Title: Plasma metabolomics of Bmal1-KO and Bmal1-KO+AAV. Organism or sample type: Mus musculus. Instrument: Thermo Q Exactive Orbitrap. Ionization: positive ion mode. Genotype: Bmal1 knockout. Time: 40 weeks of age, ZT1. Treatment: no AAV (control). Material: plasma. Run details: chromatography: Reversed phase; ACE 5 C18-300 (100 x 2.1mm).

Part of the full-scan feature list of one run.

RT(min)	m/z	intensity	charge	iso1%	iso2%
0.76	452.660	2.3e5	-	-	-
0.76	112.037	2.0e5	-	-	-
0.76	378.728	1.5e5	-	-	-
0.76	187.937	1.5e5	-	-	-
0.76	421.788	1.4e5	-	-	-
0.76	802.407	1.4e5	-	-	-
0.76	189.935	1.3e5	-	-	-
0.76	468.634	1.2e5	-	-	-
0.76	133.097	1.2e5	-	-	-
0.76	350.720	1.1e5	-	-	-
0.76	577.690	8.9e4	-	-	-
0.76	191.138	7.7e5	-	-	-
0.76	224.112	7.4e5	-	-	-
0.76	157.073	7.2e5	-	-	-
0.76	116.071	5.9e5	-	-	-
0.76	361.831	4.0e5	-	-	-
0.76	176.115	3.7e5	-	-	-
0.76	303.872	3.6e5	-	-	-
0.76	459.777	2.8e5	-	-	-
0.76	401.819	2.3e5	-	-	-
0.76	174.848	2.2e5	-	-	-
0.76	82.053	2.2e5	-	-	-
0.76	187.956	1.9e5	-	-	-
0.76	463.771	1.9e5	-	-	-
0.76	519.733	1.9e5	-	-	-
0.76	363.829	1.9e5	-	-	-
0.76	475.752	1.7e5	-	-	-
0.76	179.055	1.7e5	-	-	-
0.76	168.005	1.5e5	-	-	-
0.76	145.122	1.4e5	-	-	-
0.76	174.135	1.4e5	-	-	-
0.76	492.844	8.2e5	-	-	-
0.76	134.018	6.6e5	-	-	-
0.76	496.838	6.3e5	-	-	-
0.76	336.940	5.9e5	-	-	-
0.76	345.857	5.9e5	-	-	-
0.76	394.899	5.6e5	-	-	-
0.76	163.978	5.4e5	-	-	-
0.76	510.815	5.1e5	-	-	-
0.76	301.876	4.8e5	-	-	-
0.76	229.940	3.6e5	-	-	-
0.76	508.819	3.5e5	-	-	-
0.76	403.816	3.5e5	-	-	-
0.76	512.812	3.5e5	-	-	-
0.76	419.791	2.9e5	-	-	-
0.76	396.894	2.7e5	-	-	-
0.76	461.774	2.6e5	-	-	-
0.76	552.799	2.5e5	-	-	-
0.76	477.749	2.0e5	-	-	-
0.76	149.992	1.9e5	-	-	-
0.76	417.793	1.9e5	-	-	-
0.76	104.992	1.5e5	-	-	-
0.76	328.998	1.4e5	-	-	-
0.77	287.898	7.9e5	-	-	-
0.77	380.921	6.8e5	-	-	-
0.77	322.962	5.9e5	-	-	-
0.77	392.900	5.6e5	-	-	-
0.77	264.972	3.9e5	-	-	-
0.77	364.914	3.8e5	-	-	-
0.77	149.999	3.7e5	-	-	-
0.77	180.003	3.5e5	-	-	-
0.77	359.834	3.4e5	-	-	-
0.77	322.930	3.1e5	-	-	-
0.77	436.881	2.9e5	-	-	-
0.77	271.039	2.5e5	-	-	-
0.77	347.854	2.0e5	-	-	-
0.77	159.137	1.8e5	-	-	-
0.77	221.988	1.6e5	-	-	-
0.77	248.999	8.5e5	-	-	-
0.77	243.918	5.9e5	-	-	-
0.77	133.060	5.7e5	-	-	-
0.77	128.017	4.9e5	-	-	-
0.77	371.101	4.5e5	-	-	-
0.77	501.030	3.6e5	-	-	-
0.77	250.995	3.1e5	-	-	-
0.77	410.003	2.9e5	-	-	-
0.77	366.912	2.9e5	-	-	-
0.77	171.981	2.7e5	-	-	-
0.77	338.036	2.2e5	-	-	-
0.77	108.011	1.9e5	-	-	-
0.77	316.981	1.5e5	-	-	-
0.77	408.007	7.3e5	-	-	-
0.77	256.102	3.4e5	-	-	-
0.77	116.053	2.6e5	-	-	-
0.77	206.071	2.0e5	-	-	-
0.78	328.065	7.8e5	-	-	-
0.78	115.075	3.1e5	-	-	-
0.78	184.072	2.5e5	-	-	-
0.78	123.117	1.1e5	-	-	-
0.78	81.034	8.7e5	-	-	-
0.78	84.081	7.2e5	-	-	-
0.78	83.061	4.6e5	-	-	-
0.78	113.023	2.7e5	-	-	-
0.78	99.081	2.4e5	-	-	-
0.78	129.091	1.3e5	-	-	-
0.78	115.039	8.4e5	-	-	-
0.78	87.044	7.7e5	-	-	-
0.78	101.071	7.0e5	-	-	-
0.78	288.073	5.6e5	-	-	-
0.78	225.121	4.3e5	-	-	-
0.78	202.751	4.2e5	-	-	-
0.78	107.049	3.9e5	-	-	-
0.78	73.029	3.6e5	-	-	-
0.78	101.060	3.2e5	-	-	-
0.78	153.127	2.1e5	-	-	-
0.78	157.123	1.6e5	-	-	-
0.78	121.065	1.5e5	-	-	-
0.78	106.086	1.3e5	-	-	-
0.78	89.060	1.1e5	-	-	-
0.78	134.044	9.8e4	-	-	-
0.78	113.096	8.6e4	-	-	-
0.78	204.086	7.7e5	-	-	-
0.78	247.058	7.5e5	-	-	-
0.78	167.021	7.1e5	-	-	-
0.78	168.065	5.5e5	-	-	-
0.78	271.081	4.6e5	-	-	-
0.78	171.089	4.2e5	-	-	-
0.78	221.152	3.2e5	-	-	-
0.78	203.358	2.3e5	-	-	-
0.78	133.049	2.0e5	-	-	-
0.79	289.090	8.8e5	-	-	-
0.79	91.039	7.1e5	-	-	-
0.79	186.076	5.7e5	-	-	-
0.79	119.034	5.5e5	-	-	-
0.79	123.044	4.4e5	-	-	-
0.79	155.010	3.5e5	-	-	-
0.79	139.112	3.1e5	-	-	-
0.79	349.120	3.0e5	-	-	-
0.79	157.169	2.8e5	-	-	-
0.79	199.168	2.8e5	-	-	-
0.79	409.111	2.6e5	-	-	-
0.79	86.060	2.5e5	-	-	-
0.79	101.023	2.4e5	-	-	-
0.79	111.044	1.0e5	-	-	-
0.79	221.063	5.4e5	-	-	-
0.79	413.083	2.6e5	-	-	-
0.79	91.055	2.0e5	-	-	-
0.79	71.050	1.8e5	-	-	-
0.80	385.143	1.3e5	-	-	-
0.80	366.912	2.4e5	-	-	-
0.80	382.887	2.0e5	-	-	-
0.80	407.074	7.2e5	1	12	-
0.80	306.957	5.4e5	-	-	-
0.80	443.071	3.8e5	-	-	-
0.80	429.060	3.5e5	-	-	-
0.80	250.995	3.3e5	-	-	-
0.80	308.954	3.0e5	-	-	-
0.80	233.062	2.7e5	-	-	-
0.80	406.078	2.7e5	-	-	-
0.80	322.930	2.6e5	-	-	-
0.80	380.891	1.7e5	-	-	-
0.81	499.032	6.5e5	-	-	-
0.81	322.962	5.4e5	-	-	-
0.81	278.981	5.2e5	-	-	-
0.81	274.088	5.2e5	-	-	-
0.81	496.839	5.2e5	-	-	-
0.81	314.777	4.7e5	-	-	-
0.81	501.030	4.4e5	-	-	-
0.81	264.010	3.4e5	-	-	-
0.81	170.970	3.0e5	-	-	-
0.81	252.107	3.0e5	-	-	-
0.81	200.103	2.3e5	-	-	-
0.81	442.076	9.2e4	-	-	-
0.81	334.943	8.7e5	-	-	-
0.81	258.816	8.4e5	-	-	-
0.81	156.877	7.8e5	-	-	-
0.81	229.049	7.2e5	-	-	-
0.81	394.899	4.7e5	-	-	-
0.81	328.755	4.0e5	-	-	-
0.81	492.844	3.9e5	-	-	-
0.81	286.770	3.4e5	-	-	-
0.81	228.812	3.0e5	-	-	-
0.81	616.946	2.5e5	-	-	-
0.81	512.812	2.4e5	-	-	-
0.81	467.143	2.4e5	-	-	-
0.81	260.815	2.2e5	-	-	-
0.81	321.043	2.0e5	-	-	-
0.81	513.921	1.9e5	-	-	-
0.81	338.937	1.5e5	-	-	-
0.81	464.640	1.5e5	-	-	-
0.81	457.962	9.8e4	-	-	-
0.81	135.101	8.6e4	-	-	-
0.81	274.791	6.7e5	-	-	-
0.81	170.853	4.9e5	-	-	-
0.81	140.980	3.9e5	-	-	-
0.81	230.809	3.4e5	-	-	-
0.81	319.972	3.2e5	-	-	-
0.81	332.749	3.1e5	-	-	-
0.81	316.776	3.1e5	-	-	-
0.81	312.782	2.9e5	-	-	-
0.81	290.764	2.9e5	-	-	-
0.81	386.713	2.6e5	-	-	-
0.81	392.705	2.3e5	-	-	-
0.81	180.003	1.8e5	-	-	-
0.81	450.663	1.6e5	-	-	-
0.81	78.067	1.5e5	-	-	-
0.82	122.069	8.7e5	-	-	-
0.82	216.833	6.7e5	-	-	-
0.82	192.023	6.6e5	-	-	-
0.82	336.940	6.1e5	-	-	-
